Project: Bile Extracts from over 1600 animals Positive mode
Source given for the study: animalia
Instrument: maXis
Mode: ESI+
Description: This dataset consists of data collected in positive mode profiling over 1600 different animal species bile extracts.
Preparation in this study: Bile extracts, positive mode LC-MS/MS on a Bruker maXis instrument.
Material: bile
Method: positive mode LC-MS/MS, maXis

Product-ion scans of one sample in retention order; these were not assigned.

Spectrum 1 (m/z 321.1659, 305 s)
{"peaks": {"321.1651": 999, "310.2694": 119, "211.1504": 143, "209.1364": 136, "181.0963": 131, "169.1090": 119, "129.0405": 123, "126.0281": 154, "119.0873": 143, "101.0639": 225}}

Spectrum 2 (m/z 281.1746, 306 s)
{"peaks": {"213.1256": 58, "184.0756": 60, "175.1503": 46, "171.0734": 46, "151.0793": 64, "138.0648": 112, "137.0621": 999, "125.0678": 77, "109.0663": 106, "108.0942": 49}}

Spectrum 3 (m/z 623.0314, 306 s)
{"peaks": {"623.0325": 999, "558.0135": 314, "540.0054": 951, "477.9895": 421, "475.9923": 271, "455.9865": 184, "415.9720": 160, "413.9730": 138, "393.9697": 219, "351.9597": 117}}

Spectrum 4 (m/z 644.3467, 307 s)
{"peaks": {"463.2638": 294, "462.2654": 999, "345.2019": 339, "337.2507": 768, "321.1650": 235, "319.2476": 203, "227.1395": 309, "209.1302": 234, "199.1483": 223, "184.0724": 343}}

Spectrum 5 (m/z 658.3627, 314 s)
{"peaks": {"463.2710": 297, "462.2658": 999, "338.2536": 156, "337.2522": 755, "319.2411": 174, "227.1752": 106, "227.1419": 299, "209.1310": 192, "208.0646": 228, "126.0239": 176}}

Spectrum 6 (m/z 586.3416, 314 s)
{"peaks": {"463.2655": 412, "462.2642": 999, "338.2613": 240, "337.2480": 920, "319.2181": 228, "227.1480": 508, "209.1334": 394, "208.0681": 328, "199.1468": 243, "184.0749": 719}}

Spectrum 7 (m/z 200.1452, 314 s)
{"peaks": {"200.1433": 999, "175.0615": 70, "172.1096": 86, "171.1055": 593, "170.0980": 984, "158.0648": 43, "157.0940": 79, "143.0737": 55, "119.0782": 49, "117.0679": 50}}

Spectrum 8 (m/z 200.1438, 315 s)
{"peaks": {"200.1440": 999, "184.1125": 50, "175.0640": 75, "172.1093": 50, "171.1037": 409, "170.0992": 777, "168.0729": 37, "158.0954": 33, "157.0900": 147, "143.0746": 90}}

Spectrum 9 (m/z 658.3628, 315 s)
{"peaks": {"463.2616": 204, "462.2640": 999, "338.2617": 148, "337.2472": 634, "319.2428": 235, "227.1423": 212, "213.1638": 179, "209.1385": 235, "199.1523": 143, "184.0724": 197}}

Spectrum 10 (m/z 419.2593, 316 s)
{"peaks": {"387.2483": 65, "385.1953": 110, "233.1547": 52, "227.1433": 69, "184.0814": 74, "169.0969": 56, "137.0492": 999, "133.0662": 59, "131.0917": 79, "121.1003": 68}}

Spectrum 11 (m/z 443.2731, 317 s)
{"peaks": {"443.2733": 999, "441.2682": 36, "441.2278": 40, "409.2575": 73, "218.0844": 43, "159.0797": 39, "137.0446": 92, "133.1040": 37, "107.0889": 47, "95.0888": 37}}

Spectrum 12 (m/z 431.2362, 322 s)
{"peaks": {"431.2397": 999, "429.2263": 202, "429.1776": 107, "197.1315": 81, "143.0874": 76, "137.0476": 87, "135.0833": 256, "133.1039": 76, "119.0873": 197, "107.0895": 121}}

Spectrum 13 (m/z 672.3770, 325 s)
{"peaks": {"463.2671": 314, "462.2645": 999, "338.2581": 163, "337.2485": 685, "319.2414": 260, "227.1438": 431, "209.1305": 174, "208.0619": 193, "199.1477": 150, "126.0247": 132}}

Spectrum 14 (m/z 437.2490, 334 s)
{"peaks": {"437.2495": 999, "435.2876": 124, "435.2596": 115, "369.2713": 192, "337.2556": 120, "261.1845": 367, "184.0730": 162, "145.1008": 80, "143.0869": 127, "105.0734": 135}}

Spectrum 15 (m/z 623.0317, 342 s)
{"peaks": {"623.0312": 981, "558.0224": 340, "540.0046": 999, "477.9875": 483, "475.9933": 278, "455.9852": 198, "415.9730": 190, "413.9763": 186, "393.9727": 267, "331.9551": 117}}

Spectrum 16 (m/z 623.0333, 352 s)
{"peaks": {"623.0334": 960, "558.0170": 361, "540.0060": 999, "477.9887": 437, "475.9932": 263, "455.9818": 195, "415.9716": 170, "413.9739": 174, "393.9707": 242, "331.9528": 137}}

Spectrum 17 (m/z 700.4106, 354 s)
{"peaks": {"463.2713": 300, "462.2655": 999, "363.2119": 162, "338.2555": 109, "337.2523": 692, "319.2411": 243, "227.1439": 178, "209.1311": 93, "208.0641": 145, "126.0256": 130}}

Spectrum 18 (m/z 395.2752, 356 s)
{"peaks": {"395.2754": 874, "393.2268": 999, "393.1716": 124, "375.2118": 102, "350.3028": 287, "246.0871": 126, "135.1186": 112, "133.0637": 106, "131.0863": 172, "119.0865": 107}}

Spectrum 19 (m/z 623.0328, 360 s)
{"peaks": {"623.0325": 953, "558.0172": 340, "541.0082": 143, "540.0068": 999, "477.9880": 450, "475.9936": 203, "455.9825": 230, "413.9712": 122, "393.9726": 264, "351.9572": 98}}

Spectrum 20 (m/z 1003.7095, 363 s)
{"peaks": {"544.3352": 164, "523.3580": 115, "522.3481": 429, "504.3449": 114, "483.3580": 285, "482.3597": 999, "462.2676": 93, "184.0758": 402, "105.1171": 76, "104.1087": 389}}

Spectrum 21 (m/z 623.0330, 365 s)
{"peaks": {"623.0302": 856, "558.0162": 289, "540.0051": 999, "477.9882": 351, "475.9930": 220, "455.9837": 194, "415.9706": 148, "413.9758": 149, "393.9711": 251, "331.9494": 123}}

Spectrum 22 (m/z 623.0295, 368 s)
{"peaks": {"623.0310": 836, "558.0181": 303, "540.0043": 999, "477.9884": 384, "475.9972": 243, "455.9864": 185, "415.9630": 153, "393.9723": 209, "331.9528": 152, "184.0746": 146}}

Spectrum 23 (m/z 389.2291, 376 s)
{"peaks": {"235.1338": 558, "197.1334": 709, "173.1335": 527, "169.1054": 737, "159.1192": 692, "151.1203": 911, "145.1021": 999, "135.1209": 829, "133.1022": 585, "107.0872": 686}}

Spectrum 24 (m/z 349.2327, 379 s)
{"peaks": {"261.1863": 717, "239.1767": 584, "175.1488": 753, "163.0717": 659, "149.1316": 500, "147.1176": 509, "133.1027": 999, "131.0839": 587, "119.0903": 496, "105.0681": 613}}

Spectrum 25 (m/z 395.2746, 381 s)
{"peaks": {"395.2763": 999, "393.2274": 127, "393.1866": 126, "348.2527": 146, "211.1478": 166, "177.1236": 135, "171.1185": 139, "169.1020": 132, "151.0817": 144, "131.0909": 127}}

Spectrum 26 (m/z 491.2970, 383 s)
{"peaks": {"491.2962": 999, "489.2599": 75, "489.1786": 50, "399.2560": 62, "221.1190": 47, "200.1404": 88, "184.0752": 213, "181.1028": 50, "145.1044": 66, "104.1128": 87}}

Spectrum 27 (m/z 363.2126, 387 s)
{"peaks": {"334.3145": 552, "320.3240": 999, "223.1357": 372, "184.1203": 481, "175.1145": 484, "161.1369": 402, "135.1098": 392, "126.0252": 641, "117.0721": 464, "107.0957": 358}}

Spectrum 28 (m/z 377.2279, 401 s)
{"peaks": {"377.2256": 999, "375.2478": 21, "293.2097": 15, "277.1839": 29, "262.1889": 19, "261.1815": 198, "157.1079": 19, "143.0852": 19, "119.0885": 16, "117.0722": 19}}

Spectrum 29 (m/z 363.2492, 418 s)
{"peaks": {"363.2503": 999, "361.2365": 210, "333.2427": 78, "209.1139": 125, "191.1009": 71, "189.1640": 57, "159.1192": 49, "146.0930": 50, "135.0669": 55, "107.0853": 53}}

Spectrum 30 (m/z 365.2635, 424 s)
{"peaks": {"365.2643": 999, "363.2471": 37, "333.2297": 12, "277.1823": 9, "263.2048": 10, "193.1223": 44, "136.1224": 9, "126.0551": 36, "109.0502": 7, "108.0480": 70}}
